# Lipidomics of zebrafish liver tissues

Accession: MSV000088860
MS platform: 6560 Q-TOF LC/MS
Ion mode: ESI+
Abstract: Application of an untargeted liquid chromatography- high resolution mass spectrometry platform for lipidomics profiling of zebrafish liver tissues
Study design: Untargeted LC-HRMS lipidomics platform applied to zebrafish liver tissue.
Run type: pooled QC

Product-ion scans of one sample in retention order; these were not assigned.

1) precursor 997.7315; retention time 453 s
298.350 36
372.119 18
669.528 34
981.635 38
997.730 999

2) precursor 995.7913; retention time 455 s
92.057 52
96.087 26
121.051 117
175.147 54
227.175 57
283.242 62
287.217 35
292.216 23
318.251 59
343.264 60
492.423 19
515.403 52
528.413 18
588.455 25
590.340 80
621.487 41
623.563 26
631.561 84
632.569 87
648.506 65
649.523 110
650.521 206
660.593 79
676.591 71
697.509 77
816.629 57
960.810 86
995.791 999

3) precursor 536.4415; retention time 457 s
69.069 43
89.059 160
93.068 146
105.071 60
107.084 83
177.163 73
196.126 44
239.145 108
241.199 206
255.209 41
265.194 134
318.230 23
323.150 43
399.303 24
444.375 999
445.376 175
536.440 931

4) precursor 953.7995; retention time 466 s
74.095 364
75.055 999
179.143 649
361.144 462
512.397 662
606.546 303
690.631 294
936.781 913
937.773 256

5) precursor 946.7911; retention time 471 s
95.084 289
121.050 89
293.223 83
575.500 83
601.526 637
623.500 78
625.528 211
633.591 55
741.621 147
929.741 78
929.817 128
946.795 999

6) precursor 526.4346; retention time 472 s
133.086 381
327.202 999
328.202 144
509.397 124
510.408 58
526.435 216

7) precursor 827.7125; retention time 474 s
523.474 179
554.512 42
569.539 285
570.555 50
571.462 87
827.710 999

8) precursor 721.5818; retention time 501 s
347.291 45
395.354 122
397.277 34
471.234 86
472.141 47
721.578 999

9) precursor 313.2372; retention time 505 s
285.088 254
296.332 999

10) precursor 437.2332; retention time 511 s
104.978 155
133.083 186
210.119 48
311.271 158
421.350 57
437.229 999

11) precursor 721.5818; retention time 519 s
107.087 192
397.273 328
397.415 49
721.576 999

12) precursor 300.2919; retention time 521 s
282.278 49
283.176 189
300.288 999

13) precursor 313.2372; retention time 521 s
62.057 98
254.139 107
268.272 230
313.236 999

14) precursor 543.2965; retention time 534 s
134.089 207
281.228 152
445.311 61
543.297 999

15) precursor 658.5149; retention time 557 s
121.039 111
133.084 212
260.253 88
285.152 236
313.272 40
459.276 333
460.284 89
658.512 999

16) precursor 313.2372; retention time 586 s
162.089 116
271.084 54
296.329 203
313.233 999

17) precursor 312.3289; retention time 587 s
103.041 362
252.191 345
312.332 999

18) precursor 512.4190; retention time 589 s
117.093 510
120.084 453
177.111 836
283.177 999
327.199 641
428.318 129
452.246 741
495.383 866
496.393 686

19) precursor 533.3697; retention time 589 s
67.058 172
165.161 378
313.272 306
330.218 999
497.255 203
516.417 879

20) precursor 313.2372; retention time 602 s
62.058 190
109.100 460
224.138 310
313.235 999

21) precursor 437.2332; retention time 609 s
183.099 45
209.117 28
210.122 276
421.348 238
437.230 999

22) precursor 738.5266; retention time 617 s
75.056 83
76.074 999
184.071 43
251.164 25
489.198 130
493.254 28
552.779 70
664.444 106

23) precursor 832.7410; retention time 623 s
110.102 88
184.073 306
223.231 24
298.348 37
556.534 49
557.512 166
575.490 86
576.499 14
679.441 18
832.737 999

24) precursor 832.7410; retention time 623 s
113.060 108
184.075 202
227.196 44
575.490 53
772.244 58
814.491 40
832.737 999

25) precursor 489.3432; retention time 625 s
88.076 197
127.040 70
164.942 86
173.113 39
489.341 999

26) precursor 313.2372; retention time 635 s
62.061 276
90.054 112
172.132 31
198.099 107
313.236 999

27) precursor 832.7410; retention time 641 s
87.043 116
184.074 27
592.330 28
832.734 999

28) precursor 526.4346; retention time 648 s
73.063 144
89.058 281
131.068 193
327.200 999
328.212 49
510.394 356
526.437 508

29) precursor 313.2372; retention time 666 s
62.060 201
226.153 55
272.258 29
313.234 999

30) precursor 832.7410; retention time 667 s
184.074 155
185.075 54
189.954 60
355.064 67
537.494 84
553.508 94
554.511 67
556.515 39
558.523 50
575.491 90
832.736 999
